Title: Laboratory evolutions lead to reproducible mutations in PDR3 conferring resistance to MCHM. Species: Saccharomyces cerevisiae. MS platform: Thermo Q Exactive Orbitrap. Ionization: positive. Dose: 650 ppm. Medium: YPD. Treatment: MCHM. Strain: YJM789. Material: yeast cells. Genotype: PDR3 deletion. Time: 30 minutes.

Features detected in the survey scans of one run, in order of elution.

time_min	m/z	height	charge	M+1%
1.78	143.082	9.4e5	-	-
1.78	266.112	9.0e5	-	-
1.78	227.103	8.5e5	-	-
1.78	281.111	7.4e5	-	-
1.78	97.077	5.5e5	-	-
1.78	351.164	3.9e5	-	-
1.79	259.129	2.6e6	-	-
1.79	472.277	2.5e6	-	-
1.79	191.041	1.8e6	-	-
1.79	134.081	1.5e6	-	-
1.79	582.325	9.6e5	-	-
1.79	365.106	9.3e5	-	-
1.79	170.043	9.1e5	-	-
1.79	265.122	8.2e5	-	-
1.79	184.072	8.1e5	-	-
1.79	77.037	6.3e5	-	-
1.79	125.071	6.3e5	-	-
1.79	57.058	3.8e5	-	-
1.79	57.034	2.4e5	-	-
1.80	282.120	1.4e6	-	-
1.80	414.235	1.3e6	-	-
1.80	243.134	1.2e6	-	-
1.80	57.022	7.2e5	-	-
1.80	172.061	6.5e5	-	-
1.80	131.047	6.3e5	-	-
1.80	85.029	5.9e5	-	-
1.80	537.303	5.5e5	-	-
1.80	349.033	5.3e5	-	-
1.80	103.063	4.4e5	-	-
1.80	75.032	4.3e5	-	-
1.80	55.018	3.5e5	-	-
1.80	85.053	3.3e5	-	-
1.80	300.155	3.2e5	-	-
1.82	301.130	1.8e6	-	-
1.82	274.140	9.9e5	-	-
1.82	295.096	9.4e5	-	-
1.82	322.107	7.2e5	-	-
1.82	271.129	5.9e5	-	-
1.82	238.038	4.6e5	-	-
1.82	311.124	4.1e5	-	-
